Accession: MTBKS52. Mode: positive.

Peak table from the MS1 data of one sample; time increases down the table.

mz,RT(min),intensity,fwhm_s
719.726,16.41,1.2e1,6
571.465,16.41,1.1e1,4
590.573,16.42,4.1e1,4
619.600,16.42,4.1e1,3
552.552,16.42,3.9e1,3
540.540,16.42,2.7e1,6
567.569,16.42,2.6e1,9
686.658,16.42,2.3e1,4
484.490,16.42,1.3e1,4
124.089,16.42,9.9e0,3
640.570,16.43,1.7e1,4
517.448,16.43,9.1e0,4
755.688,16.43,7.0e0,4
593.590,16.44,3.6e1,7
141.965,16.44,2.4e1,4
182.201,16.44,2.2e1,6
525.506,16.44,1.4e1,6
671.643,16.44,1.3e1,5
652.671,16.45,2.9e1,8
661.653,16.45,2.6e1,3
589.552,16.45,2.5e1,7
406.337,16.45,2.2e1,8
613.191,16.45,2.0e1,9
545.486,16.45,1.5e1,4
105.954,16.45,1.4e1,3
743.716,16.45,8.1e0,4
664.676,16.46,3.8e1,3
601.545,16.46,2.1e1,5
688.684,16.46,2.1e1,5
530.481,16.46,1.6e1,5
646.626,16.46,4.0e1,3
605.572,16.46,3.9e1,6
642.607,16.46,2.3e1,10
744.619,16.46,2.2e1,4
673.628,16.46,2.0e1,4
555.578,16.46,1.8e1,6
129.991,16.46,1.0e1,8
147.937,16.46,9.9e0,6
752.688,16.46,9.1e0,5
487.353,16.46,8.1e0,8
626.178,16.46,7.1e0,7
700.644,16.47,2.3e1,5
391.292,16.47,2.1e1,5
671.634,16.47,1.5e1,5
504.463,16.47,1.5e1,5
186.992,16.47,1.3e1,7
339.353,16.47,1.1e1,4
538.543,16.48,4.1e1,13
609.622,16.48,3.4e1,7
550.537,16.48,3.3e1,4
674.664,16.48,3.3e1,10
614.555,16.48,2.8e1,5
551.545,16.48,2.1e1,10
546.501,16.48,1.9e1,7
721.619,16.48,1.6e1,4
105.958,16.48,1.0e1,4
146.990,16.49,4.2e1,5
562.531,16.49,3.3e1,6
102.089,16.49,1.7e1,6
598.524,16.49,1.3e1,3
453.789,16.49,1.0e1,6
633.622,16.50,3.0e1,6
406.344,16.50,2.1e1,5
699.633,16.50,1.8e1,4
534.506,16.51,2.9e1,5
577.561,16.51,2.9e1,4
124.094,16.51,9.1e0,5
624.652,16.51,3.3e1,4
645.603,16.51,3.2e1,4
102.132,16.52,4.4e1,31
630.600,16.52,3.2e1,4
182.197,16.52,2.9e1,5
522.508,16.52,2.8e1,6
621.611,16.52,2.5e1,4
215.130,16.52,1.7e1,5
129.996,16.52,7.7e0,3
591.571,16.53,2.7e1,6
612.552,16.53,2.5e1,4
680.709,16.53,2.4e1,8
679.655,16.53,2.1e1,6
716.694,16.53,1.8e1,5
500.519,16.53,1.5e1,5
568.572,16.54,4.3e1,4
536.529,16.54,3.3e1,4
688.679,16.54,3.1e1,4
544.487,16.54,1.5e1,5
928.256,16.54,9.1e0,5
633.608,16.55,2.7e1,6
149.030,16.55,1.4e1,4
738.694,16.55,1.1e1,3
399.309,16.55,1.0e1,5
560.516,16.56,2.4e1,4
569.592,16.56,2.2e1,5
506.468,16.56,2.1e1,8
515.429,16.56,5.1e0,5
660.650,16.57,3.4e1,4
706.717,16.57,2.0e1,4
570.611,16.57,1.9e1,5
102.095,16.57,1.9e1,9
927.246,16.57,1.1e1,5
140.993,16.57,1.0e1,3
711.643,16.57,1.0e1,4
578.580,16.57,4.1e1,5
521.512,16.57,1.3e1,5
541.551,16.57,1.2e1,11
146.989,16.58,4.4e1,5
646.632,16.58,4.4e1,4
644.615,16.58,3.6e1,4
616.576,16.58,3.2e1,5
688.648,16.58,2.5e1,7
589.549,16.58,2.3e1,3
668.626,16.58,1.9e1,11
537.517,16.58,1.9e1,8
170.103,16.58,1.7e1,3
184.992,16.58,1.6e1,5
229.152,16.58,1.2e1,4
549.527,16.59,2.0e1,6
573.507,16.59,1.9e1,6
520.502,16.59,1.9e1,5
666.666,16.59,1.8e1,6
535.500,16.59,1.7e1,4
579.565,16.60,3.5e1,3
648.637,16.60,3.4e1,6
676.669,16.60,3.4e1,6
534.501,16.60,2.8e1,3
689.682,16.60,1.3e1,7
186.988,16.60,9.1e0,7
581.588,16.61,3.4e1,11
124.089,16.61,1.5e1,6
143.964,16.61,1.2e1,4
621.623,16.62,3.4e1,11
635.628,16.62,2.7e1,6
571.485,16.62,2.0e1,4
574.523,16.62,1.8e1,5
546.502,16.62,1.8e1,5
184.988,16.62,1.5e1,5
157.089,16.62,1.3e1,4
129.990,16.62,1.3e1,5
482.483,16.62,1.3e1,7
928.278,16.62,9.1e0,4
481.458,16.62,7.1e0,7
611.194,16.62,5.1e0,5
273.171,16.62,3.0e1,6
217.114,16.62,2.0e1,7
657.618,16.63,2.0e1,4
472.506,16.63,1.4e1,6
484.503,16.63,1.2e1,4
522.502,16.64,2.3e1,8
733.715,16.64,1.1e1,7
519.469,16.64,1.0e1,4
422.350,16.65,1.5e1,3
113.143,16.65,9.1e0,3
624.641,16.66,3.4e1,3
538.537,16.66,3.2e1,8
610.622,16.67,4.4e1,4
568.587,16.67,3.5e1,4
536.522,16.67,2.9e1,3
716.707,16.67,2.3e1,7
102.077,16.67,1.6e1,5
698.656,16.67,1.3e1,4
583.496,16.67,1.0e1,3
707.717,16.67,9.1e0,6
620.617,16.68,4.2e1,9
694.722,16.68,2.3e1,5
673.629,16.68,1.7e1,5
715.201,16.68,1.2e1,7
142.105,16.68,6.2e0,8
566.578,16.68,4.0e1,7
672.638,16.68,2.2e1,5
543.455,16.68,1.7e1,4
105.960,16.68,1.3e1,5
139.999,16.68,1.3e1,4
605.565,16.69,2.6e1,5
591.570,16.69,2.6e1,4
703.680,16.69,1.3e1,4
395.313,16.69,1.1e1,4
544.493,16.69,1.1e1,5
658.643,16.70,2.1e1,6
702.657,16.70,1.9e1,4
399.321,16.70,1.7e1,3
705.700,16.70,1.5e1,8
523.515,16.70,1.1e1,6
582.602,16.71,3.8e1,5
524.526,16.71,2.6e1,6
704.681,16.71,2.2e1,5
659.639,16.71,1.6e1,8
129.992,16.71,1.1e1,5
550.541,16.72,3.4e1,5
565.557,16.72,2.7e1,6
564.559,16.73,3.9e1,4
146.986,16.73,3.7e1,14
638.654,16.73,3.1e1,3
574.547,16.73,3.0e1,4
680.715,16.73,2.1e1,5
616.576,16.73,3.1e1,8
651.667,16.73,2.8e1,4
535.500,16.73,2.3e1,4
693.655,16.73,2.0e1,3
547.505,16.73,1.9e1,6
167.044,16.73,9.1e0,5
590.576,16.74,3.9e1,6
496.495,16.74,1.7e1,7
229.144,16.74,1.5e1,4
136.028,16.74,1.5e1,8
579.571,16.75,3.2e1,11
665.687,16.75,2.7e1,6
528.562,16.75,1.6e1,7
149.028,16.76,3.7e1,6
635.639,16.76,2.8e1,5
647.636,16.76,2.4e1,10
559.512,16.76,1.3e1,4
780.762,16.76,6.1e0,4
688.668,16.77,2.5e1,4
587.533,16.77,1.8e1,5
573.513,16.77,1.7e1,8
669.608,16.77,1.7e1,4
566.581,16.78,4.2e1,3
607.594,16.78,3.9e1,5
624.650,16.78,3.7e1,8
588.556,16.78,3.5e1,11
510.494,16.78,2.5e1,6
541.138,16.78,2.4e1,4
628.602,16.78,2.0e1,4
520.483,16.78,1.8e1,7
627.567,16.78,1.3e1,4
664.676,16.79,4.1e1,4
582.606,16.79,4.0e1,9
616.588,16.79,3.6e1,7
602.570,16.79,3.6e1,5
591.576,16.79,3.2e1,4
551.538,16.79,3.0e1,5
629.572,16.79,2.1e1,4
670.636,16.79,1.9e1,5
622.640,16.79,4.2e1,4
618.595,16.79,3.9e1,4
619.604,16.79,2.7e1,6
567.566,16.79,2.5e1,18
589.553,16.79,2.2e1,7
182.197,16.80,3.4e1,25
609.614,16.80,3.3e1,4
536.527,16.80,3.0e1,7
331.224,16.80,7.1e0,5
550.534,16.81,3.5e1,5
762.770,16.81,1.0e1,3
759.741,16.81,7.9e0,4
553.557,16.82,2.3e1,7
487.384,16.82,2.0e1,4
129.998,16.82,1.2e1,4
530.469,16.82,1.2e1,6
717.705,16.82,1.1e1,7
568.591,16.83,4.1e1,8
496.491,16.83,1.8e1,6
147.940,16.83,1.2e1,3
578.568,16.84,4.3e1,4
577.557,16.84,2.9e1,8
586.535,16.84,2.7e1,3
659.626,16.84,2.3e1,4
543.115,16.84,7.1e0,5
554.576,16.84,3.6e1,6
540.543,16.84,3.4e1,16
563.536,16.84,3.1e1,9
672.651,16.84,2.8e1,7
561.523,16.84,2.1e1,9
715.682,16.84,1.6e1,3
584.493,16.84,1.3e1,4
548.529,16.85,2.7e1,6
688.676,16.85,2.5e1,4
699.640,16.85,2.0e1,7
724.721,16.85,1.4e1,2
488.416,16.85,5.1e0,4
596.624,16.86,3.7e1,6
647.632,16.86,2.7e1,7
706.709,16.86,1.9e1,3
359.253,16.86,1.5e1,6
102.092,16.86,1.4e1,4
124.092,16.86,1.3e1,8
317.210,16.86,5.1e0,4
666.675,16.87,3.2e1,8
612.598,16.87,2.3e1,4
587.539,16.87,1.8e1,9
803.542,16.87,7.1e0,4
609.620,16.88,3.3e1,5
629.584,16.88,2.3e1,3
673.608,16.88,1.9e1,4
505.465,16.88,9.1e0,6
576.553,16.89,4.1e1,6
538.536,16.89,3.7e1,4
690.682,16.89,3.2e1,5
631.603,16.89,3.2e1,5
695.611,16.89,1.6e1,4
508.483,16.89,1.5e1,5
493.459,16.89,1.1e1,5
731.671,16.89,1.1e1,6
185.118,16.89,5.2e0,4
563.525,16.90,3.5e1,4
633.616,16.90,2.7e1,7
414.280,16.90,2.4e1,5
549.519,16.90,2.1e1,7
158.968,16.90,1.1e1,9
498.509,16.90,1.6e1,21
559.512,16.90,1.6e1,4
517.458,16.90,1.5e1,6
742.732,16.90,1.2e1,4
604.579,16.91,4.2e1,7
682.638,16.91,2.8e1,4
661.656,16.91,2.2e1,5
607.594,16.92,4.1e1,9
576.564,16.92,3.6e1,8
623.634,16.92,2.8e1,6
688.664,16.92,2.3e1,4
665.667,16.92,2.2e1,6
600.562,16.92,2.1e1,4
570.474,16.92,1.9e1,3
564.562,16.93,4.1e1,12
644.610,16.93,3.9e1,6
617.584,16.93,3.1e1,7
603.571,16.93,2.8e1,9
537.522,16.93,2.2e1,8
657.598,16.93,1.9e1,4
274.180,16.93,4.6e0,5
575.513,16.94,2.5e1,3
526.546,16.94,2.4e1,5
226.964,16.94,1.6e1,6
532.498,16.94,1.1e1,5
678.682,16.95,3.5e1,4
718.729,16.95,1.6e1,6
147.937,16.95,9.1e0,6
746.752,16.95,7.1e0,5
554.568,16.95,3.3e1,5
510.505,16.95,2.3e1,5
522.510,16.95,2.0e1,5
571.497,16.95,1.8e1,5
217.114,16.95,1.6e1,3
507.477,16.95,1.0e1,3
733.746,16.95,1.0e1,6
711.681,16.95,8.1e0,4
568.595,16.96,3.5e1,5
572.524,16.96,2.0e1,6
102.094,16.96,2.0e1,3
553.564,16.97,2.4e1,6
103.961,16.97,2.4e1,15
693.656,16.97,1.7e1,3
661.668,16.99,2.6e1,5
360.341,16.99,2.5e1,5
549.537,16.99,1.6e1,4
229.202,16.99,1.6e1,5
129.991,16.99,1.4e1,9
671.650,16.99,1.3e1,3
707.522,16.99,4.9e0,4
510.513,17.00,1.9e1,3
175.153,17.00,1.7e1,5
728.703,17.00,1.5e1,10
658.621,17.01,3.4e1,3
685.623,17.01,2.1e1,6
519.464,17.01,1.2e1,3
715.199,17.01,1.2e1,5
562.545,17.01,3.7e1,3
551.549,17.02,2.3e1,5
704.704,17.03,3.5e1,5
567.583,17.03,2.7e1,4
560.519,17.03,2.4e1,5
665.691,17.03,2.2e1,4
487.363,17.03,1.5e1,4
569.583,17.04,2.5e1,4
521.492,17.04,2.5e1,9
573.504,17.04,2.1e1,4
393.299,17.04,1.9e1,3
565.557,17.05,3.8e1,8
616.576,17.05,3.6e1,7
589.550,17.05,2.7e1,5
525.525,17.05,1.8e1,6
702.565,17.05,1.5e1,6
507.465,17.05,1.2e1,5
495.497,17.05,9.9e0,3
574.542,17.06,3.9e1,10
691.704,17.06,2.7e1,4
687.645,17.06,2.3e1,5
265.977,17.06,1.8e1,4
530.474,17.06,1.6e1,5
554.573,17.06,4.0e1,3
537.529,17.06,2.9e1,10
629.575,17.06,2.4e1,5
559.500,17.06,1.7e1,4
526.433,17.06,1.7e1,5
149.031,17.06,1.5e1,4
529.438,17.06,1.4e1,3
663.657,17.07,3.4e1,6
368.400,17.07,3.4e1,7
674.678,17.07,3.1e1,4
698.666,17.07,3.0e1,4
700.686,17.07,2.3e1,4
511.508,17.07,1.8e1,8
533.484,17.07,1.7e1,7
579.574,17.08,4.0e1,4
603.555,17.08,3.2e1,6
645.615,17.08,3.1e1,4
643.586,17.08,2.9e1,6
730.722,17.08,2.5e1,4
583.607,17.08,2.5e1,4
506.478,17.08,1.9e1,5
